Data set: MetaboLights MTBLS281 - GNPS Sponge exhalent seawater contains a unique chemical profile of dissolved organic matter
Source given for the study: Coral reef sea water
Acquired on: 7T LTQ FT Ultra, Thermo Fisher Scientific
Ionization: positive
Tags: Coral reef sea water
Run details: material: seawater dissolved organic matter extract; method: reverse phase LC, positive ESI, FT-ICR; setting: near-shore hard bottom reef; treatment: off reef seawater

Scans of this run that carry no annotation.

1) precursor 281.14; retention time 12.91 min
173.1658 (2), 205.0722 (2), 207.1740 (2), 216.9800 (7), 220.1040 (2), 220.9939 (8), 222.0546 (2), 225.0146 (2), 235.1340 (13), 236.0466 (3), 237.1026 (4), 239.0173 (3), 245.0756 (15), 249.0874 (3), 253.0883 (4), 263.0522 (100), 264.0780 (5)

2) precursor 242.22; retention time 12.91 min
140.0170 (95), 141.0022 (15), 154.0753 (79), 168.1687 (6), 172.0227 (4), 182.1223 (3), 183.2061 (4), 185.9545 (2), 196.2102 (8), 197.1722 (3), 198.1194 (3), 200.0392 (10), 206.0719 (6), 207.1801 (5), 210.0954 (39), 214.1249 (12), 224.1300 (100), 225.0215 (33)

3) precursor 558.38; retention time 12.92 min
227.1171 (9), 244.9765 (7), 251.0134 (8), 296.2469 (16), 313.9799 (32), 358.1292 (12), 399.2110 (43), 409.1616 (14), 427.1814 (95), 494.1713 (8), 495.0875 (8), 522.1880 (20), 523.0081 (25), 539.5955 (9), 540.1125 (100), 541.1782 (68), 549.0834 (10), 549.6928 (9)

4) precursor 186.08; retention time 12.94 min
59.9832 (3), 97.9755 (5), 108.0388 (3), 125.9535 (23), 126.8756 (9), 137.9436 (6), 139.9750 (9), 140.9794 (2), 141.9919 (5), 143.9203 (27), 153.9538 (7), 155.9010 (4), 158.0273 (8), 167.9778 (100), 169.1571 (8)

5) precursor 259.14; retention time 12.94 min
195.1132 (3), 197.0389 (3), 199.0836 (6), 201.1566 (2), 203.0975 (4), 213.0232 (100), 214.1826 (3), 215.0798 (6), 216.1261 (3), 217.0620 (10), 223.0719 (5), 231.1447 (27), 241.1059 (61), 242.0377 (5), 243.9752 (3)

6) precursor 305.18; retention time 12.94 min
152.9905 (3), 163.0226 (4), 178.0693 (3), 231.1912 (4), 241.1630 (5), 243.1154 (4), 245.1209 (9), 246.1956 (3), 259.1207 (19), 259.9966 (4), 261.1608 (5), 263.1089 (5), 269.2002 (16), 273.1640 (3), 276.9186 (5), 286.1530 (12), 287.0181 (100), 288.0295 (7)

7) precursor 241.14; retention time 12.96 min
153.1298 (3), 180.0558 (2), 181.1636 (4), 182.9962 (6), 194.9955 (10), 196.1182 (3), 199.1456 (5), 205.0126 (12), 209.0361 (4), 213.1084 (10), 220.1636 (2), 223.0286 (100), 224.1294 (3)

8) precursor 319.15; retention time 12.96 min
190.9749 (3), 219.0987 (2), 231.2773 (2), 241.2145 (2), 255.2220 (3), 257.2603 (4), 259.1567 (3), 273.1029 (18), 274.2094 (2), 275.1492 (3), 283.0587 (14), 287.1472 (4), 291.1001 (6), 301.1133 (100), 301.7510 (2), 302.2798 (3)

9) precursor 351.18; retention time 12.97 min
127.9839 (4), 233.1543 (3), 247.2001 (2), 271.2311 (3), 287.1346 (6), 290.3161 (3), 291.1761 (6), 297.2649 (3), 305.1086 (12), 306.0053 (6), 307.1812 (5), 314.9610 (17), 319.0172 (7), 321.2910 (2), 323.0773 (4), 332.1800 (7), 333.0605 (100), 334.1271 (10)

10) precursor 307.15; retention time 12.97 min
183.1071 (5), 185.0275 (10), 207.0392 (4), 229.1751 (4), 243.0532 (5), 245.1107 (4), 247.0535 (7), 249.1048 (4), 261.0953 (18), 262.1170 (4), 263.1273 (6), 271.1283 (11), 275.1786 (4), 277.1057 (15), 279.1680 (6), 288.1771 (17), 289.1353 (100), 290.1551 (9)

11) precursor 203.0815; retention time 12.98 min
157.0246 (5), 159.0468 (17), 174.9527 (3), 184.9061 (100)

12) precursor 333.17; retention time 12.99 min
166.1645 (11), 227.1956 (3), 259.0406 (4), 269.0476 (5), 270.9532 (2), 272.9769 (6), 279.1613 (3), 287.0968 (19), 288.1008 (10), 289.0970 (10), 290.0585 (3), 291.3179 (2), 297.1402 (10), 301.1096 (5), 305.1528 (6), 314.2332 (8), 315.0941 (100), 316.0872 (7)

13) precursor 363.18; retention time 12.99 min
273.3048 (2), 285.1903 (2), 289.0608 (3), 299.1703 (8), 301.1869 (4), 303.0368 (7), 309.2166 (2), 317.0508 (12), 318.2003 (4), 319.0318 (6), 320.1557 (2), 326.9960 (21), 328.1703 (2), 331.2262 (3), 335.2047 (5), 344.1491 (8), 345.1199 (100), 346.1107 (7)

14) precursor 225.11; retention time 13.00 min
108.9249 (3), 118.9348 (6), 120.9771 (3), 136.9958 (4), 139.0658 (4), 146.9724 (15), 151.0770 (5), 165.1090 (20), 166.9886 (15), 179.0899 (43), 181.0320 (4), 183.0357 (9), 189.0674 (10), 193.0734 (6), 197.0584 (11), 206.1911 (13), 207.0031 (100), 208.0688 (4)

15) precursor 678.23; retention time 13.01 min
320.0595 (15), 322.0789 (5), 578.1780 (4), 616.3055 (7), 631.1201 (9), 633.2527 (10), 634.2701 (11), 636.3447 (5), 642.0688 (22), 642.6208 (5), 643.2449 (12), 645.9708 (5), 649.3804 (4), 659.2980 (40), 660.2371 (100), 660.9788 (7), 661.6183 (5), 668.5450 (8)

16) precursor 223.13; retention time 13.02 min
131.0700 (2), 135.1362 (2), 139.1014 (2), 145.1199 (3), 149.0048 (3), 151.0126 (4), 159.0347 (6), 163.1125 (9), 165.0695 (3), 167.0751 (6), 176.9792 (14), 179.0442 (3), 181.0431 (10), 187.2166 (5), 195.1773 (8), 204.1902 (2), 205.0658 (100), 206.0962 (4)

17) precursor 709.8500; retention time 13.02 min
271.2212 (8), 569.3267 (10), 648.1998 (9), 649.3795 (8), 655.2341 (9), 664.7604 (13), 665.4793 (33), 666.4542 (23), 673.1678 (32), 673.9282 (11), 678.3378 (14), 681.2155 (11), 682.0544 (15), 691.1001 (100), 691.6170 (65), 692.2366 (93), 700.7245 (19), 701.3713 (9)

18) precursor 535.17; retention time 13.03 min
335.1966 (4), 340.2321 (3), 389.1277 (3), 455.4425 (5), 471.0911 (6), 473.2085 (10), 475.3127 (3), 480.1746 (4), 481.2145 (3), 489.3253 (14), 490.2773 (6), 491.3228 (9), 498.4824 (6), 499.1743 (25), 516.2309 (31), 517.1085 (100), 518.2162 (11), 525.6916 (5)

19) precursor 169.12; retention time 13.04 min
108.9650 (17), 110.0110 (2), 111.0583 (6), 123.0643 (2), 126.0871 (2), 126.9479 (9), 136.9538 (2), 141.0170 (10), 150.9784 (100), 151.9124 (5)

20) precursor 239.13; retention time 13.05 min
120.0586 (3), 132.8644 (6), 137.1666 (3), 151.1239 (4), 154.9123 (3), 165.1003 (6), 175.1298 (3), 177.0188 (4), 179.0385 (9), 180.8164 (3), 193.0307 (8), 195.0761 (4), 196.9956 (7), 203.0070 (18), 206.9979 (3), 211.0265 (8), 221.0157 (100), 222.0401 (5)

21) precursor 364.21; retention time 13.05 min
237.1224 (4), 286.1020 (5), 291.1450 (4), 300.2034 (4), 301.0997 (4), 302.1604 (4), 316.1552 (3), 318.1395 (17), 319.0707 (18), 320.1063 (11), 321.2330 (6), 328.0690 (8), 329.0040 (8), 332.0482 (5), 336.0862 (5), 345.2367 (13), 346.0545 (100), 347.0361 (37)

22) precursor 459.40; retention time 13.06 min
314.1142 (25), 361.1352 (4), 392.8350 (3), 395.1400 (5), 399.1281 (3), 400.1332 (3), 405.1864 (9), 413.1447 (10), 414.2521 (8), 415.1666 (17), 416.2574 (5), 423.1244 (14), 424.0358 (5), 427.0518 (7), 431.2513 (4), 432.0860 (3), 441.1078 (100), 442.1253 (35)

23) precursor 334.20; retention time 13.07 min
104.9213 (2), 110.9987 (12), 128.9392 (5), 161.0379 (2), 188.1226 (4), 205.9688 (6), 214.8370 (5), 232.9906 (100), 272.1510 (2), 275.9974 (2), 288.0936 (9), 289.1257 (9), 290.2628 (4), 292.0855 (4), 298.2995 (4), 302.0983 (3), 316.1679 (81), 317.0424 (14)

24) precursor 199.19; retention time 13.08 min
81.0532 (5), 83.0584 (8), 83.8786 (7), 97.0327 (9), 98.0960 (7), 138.8486 (5), 143.9961 (4), 153.1257 (16), 154.0701 (8), 157.1071 (18), 157.9341 (12), 160.9659 (12), 162.9928 (11), 166.9921 (5), 170.0788 (5), 170.9881 (34), 181.0095 (100), 181.8726 (8)

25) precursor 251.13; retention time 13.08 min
135.0763 (3), 173.1720 (5), 175.0928 (3), 177.0976 (5), 178.9146 (3), 187.1435 (5), 189.0896 (4), 191.0501 (9), 204.9816 (18), 207.1447 (3), 209.1048 (5), 215.1164 (8), 219.0745 (4), 222.1754 (4), 223.0126 (12), 232.2169 (7), 233.0535 (100), 234.0346 (6)

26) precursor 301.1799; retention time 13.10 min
154.2006 (3), 179.1138 (4), 237.0253 (3), 240.1207 (85), 241.0811 (24), 243.1349 (4), 245.0341 (4), 247.0174 (3), 254.9892 (16), 256.0304 (5), 257.0121 (11), 259.0085 (5), 265.1343 (7), 269.2202 (4), 273.0796 (8), 282.1386 (5), 283.0429 (100), 284.1089 (12)

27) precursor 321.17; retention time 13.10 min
215.1289 (2), 219.2750 (2), 243.1366 (3), 249.1236 (3), 257.1927 (7), 259.1327 (4), 261.0885 (7), 267.0113 (3), 275.0362 (15), 276.1088 (4), 277.1485 (4), 279.1068 (2), 285.0810 (12), 289.0998 (9), 293.1791 (6), 303.1080 (100), 304.1571 (6)

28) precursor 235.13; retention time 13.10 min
131.1044 (3), 145.0632 (4), 150.9743 (100), 159.0476 (4), 160.9368 (4), 171.0175 (5), 172.9992 (9), 174.9722 (12), 176.9069 (5), 179.0556 (24), 189.0359 (24), 191.0604 (7), 193.0443 (13), 199.0817 (4), 205.1406 (3), 207.0057 (13), 217.0658 (88), 218.0028 (5)

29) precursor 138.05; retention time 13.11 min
55.9209 (3), 69.0288 (6), 94.9429 (2), 95.9598 (100), 96.9943 (38), 109.9095 (23), 120.0368 (31), 121.0440 (25), 122.9639 (3)

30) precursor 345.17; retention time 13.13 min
224.9376 (4), 227.1319 (3), 271.1721 (4), 281.1198 (6), 283.1263 (4), 284.2376 (3), 285.2166 (6), 287.0880 (4), 299.1280 (15), 300.0446 (5), 301.1429 (8), 303.3130 (3), 309.1207 (13), 313.2202 (5), 317.0824 (5), 326.2291 (4), 327.0946 (100), 328.0670 (10)
